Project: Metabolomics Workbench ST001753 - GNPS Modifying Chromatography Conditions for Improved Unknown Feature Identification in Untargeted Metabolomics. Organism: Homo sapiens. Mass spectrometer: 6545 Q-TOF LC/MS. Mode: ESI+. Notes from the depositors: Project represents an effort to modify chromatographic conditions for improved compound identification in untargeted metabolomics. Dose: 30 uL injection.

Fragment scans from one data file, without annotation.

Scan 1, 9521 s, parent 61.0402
43.029 = 6%, 44.014 = 100%, 61.040 = 19%

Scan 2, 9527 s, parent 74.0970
41.959 = 15%, 46.065 = 66%, 46.509 = 36%, 49.988 = 100%, 50.501 = 8%, 55.934 = 14%, 56.935 = 82%

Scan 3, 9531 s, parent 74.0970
46.066 = 38%, 49.988 = 100%, 56.934 = 14%, 74.096 = 19%

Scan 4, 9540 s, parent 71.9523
43.953 = 7%, 44.050 = 73%, 55.935 = 26%, 55.958 = 21%, 56.049 = 9%, 57.055 = 11%, 71.952 = 100%

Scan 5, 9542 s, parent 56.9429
55.935 = 100%, 56.049 = 4%, 56.911 = 1%, 56.942 = 29%, 56.965 = 14%, 57.053 = 2%

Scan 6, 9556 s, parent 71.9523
40.002 = 9%, 42.035 = 13%, 43.018 = 4%, 44.050 = 82%, 55.056 = 12%, 55.935 = 61%, 55.957 = 22%, 57.056 = 4%, 71.952 = 100%

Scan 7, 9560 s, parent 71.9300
42.035 = 26%, 44.050 = 100%, 55.934 = 75%, 57.057 = 13%, 71.930 = 82%

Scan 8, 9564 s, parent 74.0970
46.065 = 26%, 49.988 = 48%, 54.937 = 14%, 56.935 = 100%, 74.095 = 8%

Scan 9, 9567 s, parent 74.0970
41.958 = 20%, 45.033 = 21%, 46.066 = 53%, 49.986 = 16%, 56.935 = 100%, 74.097 = 34%

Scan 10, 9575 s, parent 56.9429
55.935 = 100%, 56.014 = 1%, 56.050 = 5%, 56.942 = 33%, 56.965 = 15%, 57.052 = 1%

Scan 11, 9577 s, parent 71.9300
42.034 = 4%, 43.954 = 9%, 44.050 = 100%, 55.935 = 17%, 56.050 = 10%, 71.930 = 53%

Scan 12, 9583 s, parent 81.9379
53.041 = 28%, 55.054 = 100%, 55.934 = 34%, 79.942 = 81%, 81.935 = 42%

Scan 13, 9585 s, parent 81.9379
56.965 = 100%

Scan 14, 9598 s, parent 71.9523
42.034 = 23%, 43.455 = 17%, 44.050 = 95%, 55.935 = 79%, 55.956 = 20%, 57.057 = 7%, 71.952 = 100%

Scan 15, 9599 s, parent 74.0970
46.066 = 77%, 49.987 = 100%, 56.936 = 43%, 74.096 = 55%

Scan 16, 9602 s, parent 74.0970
41.958 = 28%, 46.065 = 51%, 49.987 = 62%, 56.935 = 100%, 57.953 = 25%, 74.093 = 15%

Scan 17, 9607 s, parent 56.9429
51.985 = 4%, 56.943 = 100%

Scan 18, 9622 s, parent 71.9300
42.034 = 5%, 44.050 = 100%, 55.054 = 9%, 55.934 = 62%, 55.957 = 8%, 71.929 = 75%

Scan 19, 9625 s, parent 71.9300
41.038 = 5%, 44.050 = 100%, 55.935 = 39%, 57.057 = 9%, 71.929 = 54%

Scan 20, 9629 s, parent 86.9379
41.039 = 5%, 43.019 = 14%, 53.940 = 26%, 56.934 = 9%, 57.932 = 4%, 69.934 = 100%, 70.942 = 79%

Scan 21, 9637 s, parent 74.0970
41.958 = 10%, 46.066 = 43%, 46.510 = 4%, 49.987 = 100%, 55.935 = 7%, 56.935 = 22%, 74.097 = 61%

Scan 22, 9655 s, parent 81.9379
52.028 = 41%, 53.939 = 28%, 54.948 = 58%, 55.055 = 100%, 55.076 = 11%, 79.052 = 12%

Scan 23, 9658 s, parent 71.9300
44.050 = 100%, 55.935 = 25%, 56.050 = 11%, 57.057 = 5%, 71.930 = 55%

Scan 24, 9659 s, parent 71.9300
42.033 = 5%, 44.050 = 100%, 55.934 = 29%, 56.049 = 5%, 71.930 = 42%

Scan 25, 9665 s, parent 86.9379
40.970 = 9%, 53.941 = 8%, 56.944 = 8%, 59.069 = 11%, 69.934 = 100%, 70.942 = 30%

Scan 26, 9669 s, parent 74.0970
41.026 = 33%, 44.049 = 24%, 46.066 = 48%, 49.890 = 9%, 49.987 = 25%, 50.153 = 2%, 56.935 = 32%, 58.066 = 27%, 74.096 = 100%

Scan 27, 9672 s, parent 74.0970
43.017 = 8%, 46.065 = 59%, 48.762 = 9%, 49.987 = 100%, 55.936 = 41%, 56.934 = 40%, 74.096 = 58%

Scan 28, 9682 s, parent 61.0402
43.029 = 11%, 44.014 = 100%, 45.054 = 4%, 49.988 = 5%, 61.040 = 24%

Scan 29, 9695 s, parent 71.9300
44.050 = 100%, 55.935 = 46%, 57.055 = 7%, 70.066 = 6%, 71.930 = 86%

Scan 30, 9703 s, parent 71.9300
42.034 = 7%, 44.050 = 100%, 55.054 = 18%, 55.934 = 64%, 55.957 = 13%, 56.051 = 11%, 71.930 = 65%

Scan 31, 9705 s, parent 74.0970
40.986 = 13%, 44.051 = 31%, 46.066 = 100%, 46.509 = 34%, 49.987 = 11%, 56.935 = 26%, 57.044 = 14%, 57.082 = 4%, 74.096 = 50%

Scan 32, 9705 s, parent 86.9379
42.967 = 21%, 45.034 = 10%, 53.939 = 55%, 56.943 = 44%, 57.933 = 23%, 69.934 = 100%, 69.992 = 12%, 70.942 = 90%

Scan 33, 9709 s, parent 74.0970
44.050 = 35%, 46.029 = 33%, 46.066 = 34%, 49.988 = 100%, 56.935 = 22%, 74.095 = 7%

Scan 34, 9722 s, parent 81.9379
41.040 = 49%, 53.038 = 27%, 54.043 = 10%, 54.947 = 12%, 55.030 = 100%, 55.058 = 5%, 55.934 = 28%, 79.942 = 25%, 81.936 = 24%

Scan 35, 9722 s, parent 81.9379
40.987 = 91%, 55.935 = 100%, 55.965 = 5%, 79.941 = 22%

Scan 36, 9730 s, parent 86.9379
40.970 = 14%, 43.017 = 10%, 44.018 = 6%, 55.934 = 27%, 56.943 = 56%, 57.055 = 10%, 69.934 = 88%, 70.942 = 100%, 72.936 = 12%, 86.938 = 22%

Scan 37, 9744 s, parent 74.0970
44.049 = 36%, 46.065 = 72%, 49.988 = 100%, 50.722 = 60%, 54.317 = 45%, 55.934 = 43%, 56.934 = 33%, 58.065 = 46%, 59.072 = 40%, 74.096 = 100%

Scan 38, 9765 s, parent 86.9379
42.967 = 13%, 53.940 = 11%, 55.934 = 5%, 61.917 = 12%, 68.984 = 11%, 69.934 = 49%, 70.942 = 100%, 71.072 = 20%

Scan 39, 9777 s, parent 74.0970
44.050 = 23%, 46.066 = 64%, 49.988 = 100%, 55.944 = 21%, 56.935 = 68%, 57.960 = 23%, 74.096 = 23%

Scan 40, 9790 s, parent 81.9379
40.987 = 50%, 53.037 = 19%, 53.939 = 100%, 53.964 = 5%, 55.934 = 19%, 81.936 = 16%

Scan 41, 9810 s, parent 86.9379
42.965 = 7%, 44.013 = 15%, 44.051 = 13%, 53.939 = 26%, 58.066 = 15%, 69.934 = 94%, 70.942 = 100%, 86.936 = 13%

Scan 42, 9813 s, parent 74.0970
41.027 = 24%, 46.066 = 20%, 49.988 = 100%, 56.935 = 58%, 57.933 = 13%, 74.098 = 46%

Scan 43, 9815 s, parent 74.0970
46.065 = 46%, 46.085 = 4%, 49.988 = 100%, 50.010 = 5%, 55.933 = 23%, 56.934 = 57%, 74.096 = 20%

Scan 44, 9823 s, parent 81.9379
51.985 = 100%, 55.934 = 68%, 80.051 = 78%

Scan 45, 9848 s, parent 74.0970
41.959 = 31%, 42.035 = 5%, 44.050 = 30%, 46.066 = 50%, 49.814 = 10%, 49.988 = 61%, 55.936 = 13%, 56.937 = 18%, 58.064 = 36%, 74.096 = 100%

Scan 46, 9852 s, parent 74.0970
42.033 = 11%, 46.029 = 18%, 46.066 = 58%, 49.988 = 100%, 54.938 = 20%, 56.935 = 59%, 74.097 = 39%

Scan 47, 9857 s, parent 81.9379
53.001 = 94%, 54.947 = 100%, 54.980 = 4%, 55.054 = 59%, 55.936 = 9%, 67.042 = 7%, 79.939 = 63%

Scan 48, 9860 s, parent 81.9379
60.281 = 77%, 60.302 = 5%, 67.040 = 100%

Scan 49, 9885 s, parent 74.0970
46.065 = 47%, 49.988 = 100%, 56.935 = 77%, 58.066 = 23%, 74.096 = 8%

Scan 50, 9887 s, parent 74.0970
40.986 = 4%, 44.049 = 11%, 49.988 = 90%, 56.935 = 100%, 74.096 = 50%

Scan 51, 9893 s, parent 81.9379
40.989 = 50%, 55.934 = 100%, 55.955 = 5%, 80.056 = 70%

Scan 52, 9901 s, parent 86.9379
42.966 = 11%, 43.055 = 22%, 44.013 = 24%, 53.939 = 16%, 55.935 = 49%, 58.065 = 19%, 69.934 = 100%, 70.942 = 41%

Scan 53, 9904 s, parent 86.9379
42.966 = 8%, 44.015 = 9%, 44.991 = 15%, 53.939 = 6%, 55.934 = 19%, 56.942 = 18%, 69.933 = 100%, 70.942 = 61%, 71.073 = 11%, 86.940 = 9%

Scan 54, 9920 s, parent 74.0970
42.035 = 24%, 44.050 = 62%, 46.050 = 6%, 46.065 = 34%, 46.508 = 32%, 49.988 = 100%, 56.936 = 80%, 57.936 = 32%, 74.095 = 7%

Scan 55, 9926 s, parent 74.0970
41.960 = 9%, 46.066 = 95%, 49.988 = 48%, 56.935 = 100%, 57.934 = 40%, 74.097 = 19%

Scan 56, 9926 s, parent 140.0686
54.948 = 100%, 81.056 = 6%, 83.930 = 12%, 94.944 = 6%, 95.974 = 10%, 96.079 = 14%, 98.935 = 8%, 121.950 = 11%, 140.069 = 7%

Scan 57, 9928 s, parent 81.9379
40.988 = 100%, 41.039 = 5%, 50.057 = 5%, 54.035 = 8%, 67.042 = 58%, 78.043 = 16%, 79.943 = 20%

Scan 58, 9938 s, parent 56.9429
55.935 = 100%, 56.049 = 1%, 56.943 = 27%, 56.966 = 11%

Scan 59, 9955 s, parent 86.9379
56.965 = 9%, 58.944 = 4%, 69.934 = 100%, 70.942 = 47%

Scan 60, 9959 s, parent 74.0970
46.066 = 29%, 49.988 = 100%, 50.106 = 5%, 56.935 = 22%, 74.097 = 40%

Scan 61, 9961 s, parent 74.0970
46.065 = 100%, 46.932 = 9%, 49.987 = 75%, 54.046 = 26%, 56.935 = 55%, 74.095 = 9%

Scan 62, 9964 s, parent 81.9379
41.037 = 74%, 55.056 = 64%, 65.037 = 100%

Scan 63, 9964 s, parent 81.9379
54.945 = 45%, 55.934 = 100%, 55.962 = 5%, 67.043 = 38%, 78.044 = 33%, 79.055 = 10%

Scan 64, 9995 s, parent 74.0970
40.018 = 45%, 42.033 = 43%, 42.060 = 4%, 46.064 = 35%, 49.988 = 93%, 50.134 = 5%, 50.148 = 6%, 56.935 = 100%, 74.096 = 75%

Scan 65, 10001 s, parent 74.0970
40.987 = 25%, 42.042 = 9%, 46.067 = 24%, 46.510 = 12%, 49.988 = 100%, 50.013 = 9%, 55.934 = 23%, 56.048 = 6%, 56.934 = 39%, 74.096 = 24%

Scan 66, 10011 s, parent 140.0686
51.940 = 11%, 54.947 = 100%, 57.935 = 16%, 67.934 = 9%, 80.946 = 7%, 81.056 = 8%, 83.930 = 71%, 96.078 = 42%, 98.938 = 10%, 140.066 = 9%

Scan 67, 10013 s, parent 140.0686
51.940 = 19%, 54.947 = 100%, 57.935 = 12%, 66.043 = 12%, 67.934 = 9%, 81.056 = 14%, 83.930 = 37%, 95.973 = 9%, 96.079 = 29%, 140.067 = 7%

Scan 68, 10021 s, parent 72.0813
43.042 = 14%, 44.050 = 100%, 55.934 = 46%, 55.958 = 26%, 56.964 = 8%, 72.081 = 13%

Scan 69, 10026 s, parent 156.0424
56.939 = 8%, 68.994 = 16%, 70.947 = 17%, 82.943 = 51%, 82.956 = 100%, 83.926 = 53%, 96.938 = 61%, 97.933 = 35%, 112.047 = 69%, 139.957 = 44%

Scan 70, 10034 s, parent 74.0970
46.029 = 35%, 46.066 = 69%, 46.509 = 23%, 49.988 = 100%, 56.935 = 30%, 57.934 = 12%

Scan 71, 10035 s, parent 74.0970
46.066 = 79%, 49.988 = 100%, 55.934 = 8%, 56.935 = 67%, 56.965 = 24%, 74.096 = 55%

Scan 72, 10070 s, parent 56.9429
41.040 = 4%, 56.943 = 100%

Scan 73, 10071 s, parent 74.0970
40.985 = 9%, 44.050 = 10%, 46.066 = 98%, 49.988 = 100%, 56.935 = 42%, 57.286 = 6%, 57.934 = 8%, 60.511 = 19%, 74.097 = 23%

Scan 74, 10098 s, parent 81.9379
41.039 = 100%, 53.939 = 26%, 56.139 = 14%

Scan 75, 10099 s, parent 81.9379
40.986 = 34%, 53.041 = 12%, 67.040 = 70%, 77.034 = 100%

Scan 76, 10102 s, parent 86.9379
42.967 = 16%, 44.049 = 26%, 53.940 = 39%, 58.933 = 20%, 67.934 = 35%, 69.934 = 100%, 70.942 = 55%

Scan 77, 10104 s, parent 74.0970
41.037 = 13%, 42.034 = 26%, 44.050 = 37%, 46.066 = 19%, 49.988 = 100%, 50.011 = 5%, 50.075 = 4%, 55.934 = 28%, 56.935 = 56%, 74.096 = 88%

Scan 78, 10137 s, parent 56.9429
41.026 = 2%, 41.039 = 13%, 54.043 = 2%, 56.942 = 100%

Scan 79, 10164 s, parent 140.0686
51.940 = 18%, 53.949 = 14%, 54.947 = 100%, 83.930 = 73%, 96.077 = 23%, 98.935 = 11%, 98.959 = 15%, 108.998 = 12%, 121.953 = 9%, 140.069 = 10%

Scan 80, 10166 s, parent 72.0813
42.035 = 20%, 44.050 = 100%, 55.054 = 10%, 55.934 = 68%, 55.959 = 6%, 72.080 = 8%

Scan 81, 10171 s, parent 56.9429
42.035 = 4%, 56.942 = 100%

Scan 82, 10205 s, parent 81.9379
42.045 = 17%, 79.942 = 100%, 79.976 = 6%

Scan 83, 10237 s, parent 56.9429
55.935 = 100%, 56.942 = 19%, 56.965 = 10%

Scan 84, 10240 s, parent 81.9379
40.987 = 100%, 41.042 = 5%, 53.039 = 67%, 54.042 = 41%, 55.934 = 36%

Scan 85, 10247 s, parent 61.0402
44.013 = 100%, 49.989 = 19%, 61.040 = 16%

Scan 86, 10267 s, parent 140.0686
51.940 = 10%, 54.947 = 100%, 57.935 = 8%, 67.935 = 25%, 80.947 = 9%, 83.937 = 44%, 96.078 = 42%, 98.936 = 17%, 121.957 = 12%, 140.070 = 29%

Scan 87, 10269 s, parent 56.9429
55.935 = 100%, 55.974 = 2%, 56.049 = 2%, 56.457 = 1%, 56.942 = 37%, 56.965 = 12%, 57.057 = 1%, 57.146 = 1%

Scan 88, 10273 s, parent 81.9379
41.040 = 100%, 54.043 = 94%

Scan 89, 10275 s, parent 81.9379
54.043 = 75%, 55.055 = 100%, 79.941 = 32%

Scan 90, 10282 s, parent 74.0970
40.987 = 83%, 41.510 = 22%, 44.050 = 78%, 46.064 = 11%, 46.510 = 100%, 46.537 = 9%, 49.988 = 33%, 55.934 = 67%, 56.934 = 64%, 74.098 = 28%

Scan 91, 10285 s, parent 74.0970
41.026 = 12%, 41.039 = 25%, 49.989 = 52%, 56.935 = 100%, 74.097 = 34%

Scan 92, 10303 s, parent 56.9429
41.026 = 4%, 56.943 = 100%

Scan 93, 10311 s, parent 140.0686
49.947 = 5%, 54.947 = 100%, 76.030 = 6%, 81.057 = 8%, 82.933 = 5%, 83.930 = 48%, 95.973 = 11%, 96.081 = 24%, 121.953 = 11%, 140.067 = 14%

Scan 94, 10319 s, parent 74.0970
41.959 = 30%, 46.065 = 69%, 46.507 = 38%, 47.150 = 7%, 49.988 = 100%, 50.013 = 5%, 50.049 = 18%, 56.050 = 17%, 56.934 = 15%, 74.096 = 80%

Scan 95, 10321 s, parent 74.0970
41.026 = 4%, 44.049 = 10%, 46.066 = 19%, 49.988 = 100%, 56.935 = 36%, 74.096 = 56%

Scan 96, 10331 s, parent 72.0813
42.034 = 10%, 44.051 = 100%, 55.935 = 19%, 57.058 = 5%

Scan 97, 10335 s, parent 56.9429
55.935 = 100%, 56.894 = 1%, 56.942 = 27%, 56.965 = 11%, 57.079 = 1%

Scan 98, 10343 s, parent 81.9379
53.038 = 12%, 54.042 = 100%, 54.065 = 8%, 67.041 = 37%

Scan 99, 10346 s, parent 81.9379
47.010 = 100%, 54.034 = 95%, 79.940 = 51%

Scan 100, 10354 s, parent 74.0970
40.987 = 19%, 41.027 = 29%, 44.050 = 11%, 46.066 = 96%, 46.285 = 7%, 49.988 = 100%, 56.051 = 23%, 56.935 = 27%, 58.028 = 16%, 74.095 = 9%
